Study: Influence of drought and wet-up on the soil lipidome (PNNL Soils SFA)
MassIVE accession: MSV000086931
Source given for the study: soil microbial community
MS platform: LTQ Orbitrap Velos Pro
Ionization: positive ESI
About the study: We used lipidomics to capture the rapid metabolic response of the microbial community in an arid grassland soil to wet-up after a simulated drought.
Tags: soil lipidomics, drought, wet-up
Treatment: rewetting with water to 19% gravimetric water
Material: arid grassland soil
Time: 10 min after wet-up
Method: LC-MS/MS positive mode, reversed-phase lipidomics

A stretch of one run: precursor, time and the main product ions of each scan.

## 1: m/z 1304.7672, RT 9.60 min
{"mz": [779.9290,780.5794,785.6371,810.8497,914.7570,927.5807,932.9263,1045.6375,1074.0259,1074.7032,1145.5005,1173.6678,1176.8745,1177.8265,1193.2524,1236.7473,1247.0220,1250.8828,1268.9176,1272.7671,1286.7314,1288.1934], "intensity": [1,15,4,2,4,13,2,54,3,16,2,100,5,3,2,2,1,2,3,8,18,2]}

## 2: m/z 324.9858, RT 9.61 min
{"mz": [109.0588,149.1563,151.1795,205.1135,209.1728,215.1949,225.1248,237.0805,254.2005,255.2333,265.2159,268.9825,279.1870,281.2071,283.2258,289.2264,293.3198,296.3506,297.1923,306.2923,307.2302,308.2980], "intensity": [13,12,7,8,6,6,8,11,22,11,10,21,8,8,12,33,7,16,24,18,100,10]}

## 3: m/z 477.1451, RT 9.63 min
{"mz": [337.2041,353.1931,357.3406,367.3661,379.3505,393.2238,395.0654,403.2060,407.4166,409.2104,413.3733,417.2513,419.2639,421.2654,431.3836,435.1951,441.4234,442.3830,449.3909,458.3578,459.3701,460.4543], "intensity": [4,4,4,4,4,13,4,4,5,10,4,4,4,23,8,6,10,14,7,17,100,10]}

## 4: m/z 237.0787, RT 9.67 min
{"mz": [81.1151,107.0844,113.0197,121.0517,123.0335,132.9432,137.0795,145.0945,149.0562,159.0304,163.1009,165.0382,175.9095,177.0940,181.1624,189.1601,191.0923,192.9985,195.0999,201.0968,209.1924,219.0024], "intensity": [10,4,7,11,3,3,4,12,8,13,8,7,4,13,15,3,16,5,24,12,8,100]}

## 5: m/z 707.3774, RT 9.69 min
{"mz": [499.2570,513.2653,549.4213,555.3430,567.3650,571.4227,581.2465,583.2778,605.3594,619.3686,621.3494,623.4171,637.5272,639.3131,640.1002,649.4426,651.3384,661.6107,671.4964,688.6965,689.5007,690.4648], "intensity": [6,3,2,4,10,8,9,17,50,48,5,7,5,100,3,6,30,2,5,14,40,3]}

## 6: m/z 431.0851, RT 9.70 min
{"mz": [291.1202,305.2181,307.2061,329.3576,341.0374,342.0523,343.0083,346.9222,359.1909,360.9054,363.2548,375.2786,395.4121,413.2784], "intensity": [4,1,3,2,16,15,100,1,2,11,2,4,2,22]}

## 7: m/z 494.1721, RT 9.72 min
{"mz": [115.9584,124.9381,130.9570,132.1219,133.1002,240.2316,253.0666,257.1110,258.2429,321.2055,324.9727,325.9639,340.9932,431.0082,466.3879,467.1460,491.3943], "intensity": [8,7,6,7,21,100,6,6,11,7,9,8,12,6,20,7,7]}

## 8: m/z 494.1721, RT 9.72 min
{"mz": [212.1270,240.1737,258.3181,290.1024,342.2947,345.9130,370.1269,409.3736,410.3329,420.4033,425.4276,426.3319,430.6540,438.3600,449.3839,450.3323,458.4391,459.4263,466.3709,475.5621,476.3500,477.3224], "intensity": [5,47,6,5,5,6,5,8,5,5,5,14,7,9,5,5,5,7,17,10,100,63]}

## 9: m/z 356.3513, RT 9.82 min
{"mz": [215.0169,230.1974,235.0282,268.2748,283.1467,285.1262,295.3178,296.3073,299.1520,300.1401,301.1385,320.2950,321.3227,324.3004,328.2923,338.2693,339.3292,341.0674], "intensity": [4,5,10,4,5,4,6,5,9,16,13,69,8,100,7,96,32,4]}

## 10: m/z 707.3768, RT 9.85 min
{"mz": [499.1971,513.2498,555.2916,563.4135,566.6074,567.2894,571.2677,581.3765,583.2345,605.3175,619.3200,621.3721,623.3896,637.3054,639.2785,649.3151,651.3480,670.7419,671.6223,688.5920,689.4618,690.4266], "intensity": [5,3,3,3,7,8,11,8,16,54,42,6,8,5,100,3,29,3,4,17,53,4]}

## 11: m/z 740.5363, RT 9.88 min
{"mz": [95.0852,109.1017,121.1016,132.1015,133.1004,134.0960,135.1162,161.0597,184.0725,203.0336,204.0363,221.0440,327.0842,328.0887,347.1401,366.2992,403.2027,427.4028,459.2660,658.6017,722.5552,722.6561], "intensity": [2,2,2,2,2,2,3,6,4,14,6,4,9,4,9,3,100,4,22,2,5,4]}

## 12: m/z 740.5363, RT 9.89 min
{"mz": [327.0743,403.2461,459.2731,599.7205,672.5080,704.6367,721.6282,722.6026,723.5383], "intensity": [1,5,100,2,1,2,7,15,3]}

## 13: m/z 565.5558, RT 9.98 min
{"mz": [282.2327,283.2338,284.2444,339.2176,357.1877,373.2545,395.3130,425.3200,427.2928,429.2645,439.3337,441.3106,479.3457,481.3142,495.3467,496.6832,497.3634,507.4513,509.4598,529.4484,547.3661,548.3661], "intensity": [37,72,39,4,13,17,3,3,5,25,2,37,7,5,7,8,100,3,3,4,31,6]}

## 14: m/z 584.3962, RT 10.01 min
{"mz": [376.2375,379.1284,380.2631,392.2815,431.2400,444.3065,447.3059,448.2888,459.2617,460.3051,481.4108,482.4467,498.5770,499.3292,515.4151,516.3663,528.4089,548.4411,549.4980,565.5547,566.4958,567.3892], "intensity": [3,3,4,3,3,3,3,7,4,10,5,5,8,36,24,100,5,5,6,9,36,48]}

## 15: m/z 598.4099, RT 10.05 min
{"mz": [394.2337,428.2990,474.3089,495.4284,496.3387,512.4039,513.3488,514.3317,528.4804,529.3790,530.3254,540.3140,542.3901,552.4854,553.4712,562.4058,563.4630,566.4340,570.3768,579.7830,580.4769,581.4036], "intensity": [3,3,4,4,6,6,13,6,3,4,16,6,7,3,4,10,5,3,3,18,100,51]}

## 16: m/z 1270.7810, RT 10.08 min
{"mz": [638.4988,744.6017,746.5334,785.5679,893.6849,914.4893,1040.6725,1045.6689,1046.3475,1112.8540,1138.7960,1139.8177,1140.6932,1201.7125,1212.5719,1216.8087,1234.9067,1238.9166,1248.7053,1251.6038,1252.8909,1253.7916], "intensity": [3,2,9,3,10,5,23,55,2,2,9,100,5,3,3,3,10,10,3,2,44,4]}

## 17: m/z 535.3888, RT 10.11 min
{"mz": [144.9824,146.0583,177.0054,178.0003,178.9778,341.2278,343.2654,399.2543,411.2094,449.3642,451.4185,465.2063,466.5684,467.3456,479.2762,489.4628,491.3667,499.3800,503.3918,507.4183,517.2902,518.1517], "intensity": [8,4,73,56,20,7,6,10,9,3,3,7,9,66,8,4,3,9,4,3,100,6]}

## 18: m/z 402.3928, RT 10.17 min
{"mz": [262.1346,277.1361,278.2405,290.2255,291.2169,318.3031,332.2972,346.4135,347.2047,356.3244,357.2794,359.3676,366.4166,367.3010,374.3235,375.2542,384.2660,385.3135,386.2840,392.9159,393.8707,395.1479], "intensity": [7,7,7,8,7,7,10,9,39,6,6,7,9,11,11,8,91,100,11,7,7,7]}

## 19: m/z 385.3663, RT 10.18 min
{"mz": [243.0967,257.1356,259.1962,261.0904,275.1927,283.2322,297.1954,301.1292,309.1530,311.2120,315.0979,317.2470,324.2686,325.3008,329.1643,339.2816,341.2746,349.2713,353.2735,357.3102,367.2502,368.3446], "intensity": [25,5,8,15,6,4,10,11,7,7,6,12,58,8,17,9,8,9,25,5,100,9]}

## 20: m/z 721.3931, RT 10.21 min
{"mz": [427.4244,513.2400,563.2322,569.4359,581.2578,585.4618,597.3378,619.3653,635.4266,637.4081,651.4906,652.5500,653.4008,663.4791,665.4739,675.5112,676.6158,684.4898,685.5643,702.6474,703.5251,704.4291], "intensity": [4,8,4,8,22,10,14,71,8,15,4,11,92,10,22,5,4,3,14,32,100,6]}

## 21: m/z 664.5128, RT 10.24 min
{"mz": [245.0940,246.1286,358.3253,359.3532,420.4122,528.3377,532.3286,533.3776,550.4558,551.4382,552.3584,596.4122,606.3607,607.5355,608.3997,620.5740,628.5830,632.5212,636.5349,645.7916,646.5289,647.4316], "intensity": [12,5,8,8,6,5,5,11,31,100,9,16,4,9,46,4,5,4,6,15,77,9]}

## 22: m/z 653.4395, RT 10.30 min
{"mz": [291.0614,293.0445,307.1200,349.1596,361.1565,363.1707,395.3363,417.2193,427.2475,483.3147,497.3575,506.3349,513.2373,517.3653,529.3621,551.3343,565.3865,569.2725,585.3045,597.2740,634.6804,635.4733], "intensity": [15,33,16,24,15,13,12,20,14,33,22,14,20,18,24,100,54,34,87,32,11,76]}

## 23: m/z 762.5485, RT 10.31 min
{"mz": [167.0831,195.0717,281.1548,464.4537,478.4708,482.4540,492.4661,508.4378,526.4579,594.4611,605.5173,648.5915,649.5947,693.6683,694.5170,704.6030,706.5717,718.6404,726.6909,743.5897,744.6230,745.6802], "intensity": [4,11,34,3,7,100,9,4,17,12,6,2,3,2,4,2,2,3,5,7,52,4]}

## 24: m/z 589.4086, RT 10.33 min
{"mz": [144.9786,176.9898,251.0291,385.1508,395.3477,409.3411,515.4184,520.3360,521.3225,531.3680,533.3671,545.4761,553.4749,570.4576,571.4332,572.4016], "intensity": [16,100,5,2,2,6,3,1,2,2,2,1,2,5,16,1]}

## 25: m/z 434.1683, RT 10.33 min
{"mz": [237.0629,385.1129,398.4033,415.4763,416.4990,417.2133,418.1298], "intensity": [26,100,1,7,23,29,1]}

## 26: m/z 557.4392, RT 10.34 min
{"mz": [373.4411,391.4016,408.8224,409.4334,427.3698,465.4655,483.4575,501.3770,521.4866,539.4143,540.2612], "intensity": [1,4,1,19,4,79,44,3,4,100,4]}

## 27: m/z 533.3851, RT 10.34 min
{"mz": [95.0850,109.1007,123.1166,135.1165,145.0282,177.0542,178.0567,195.0645,221.0802,275.1269,277.1426,307.1526,339.1946,341.1738,343.1891,391.2268,393.2259,397.2365,409.2362,447.2880,465.2993,515.3510], "intensity": [2,2,1,1,10,100,1,1,2,3,5,1,3,12,1,2,3,3,6,1,6,2]}

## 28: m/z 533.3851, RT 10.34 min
{"mz": [144.9778,177.0179,339.3152,393.2977,397.3245,407.3694,409.3303,431.2999,445.4155,447.3811,449.3656,463.3427,464.5323,465.3301,473.1546,477.3600,487.4363,489.4904,497.4914,514.5978,515.4399,516.3702], "intensity": [9,100,2,3,2,2,6,2,2,4,2,4,2,62,2,8,2,2,4,8,53,3]}

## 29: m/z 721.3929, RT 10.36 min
{"mz": [359.2335,361.1737,427.4080,513.2589,561.4321,563.3395,569.4496,581.3180,585.3784,597.2781,619.3877,635.4556,637.4911,651.5081,653.2968,653.9230,663.5350,665.3431,685.6122,702.6263,703.5104,704.5111], "intensity": [2,3,2,9,2,3,6,19,7,15,100,6,10,3,94,4,2,24,5,7,38,2]}

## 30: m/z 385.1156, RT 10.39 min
{"mz": [133.0499,147.0653,149.0446,163.0602,181.0707,237.0788,281.0504,297.0456,299.0610,385.1181], "intensity": [1,4,7,100,11,5,26,4,10,2]}
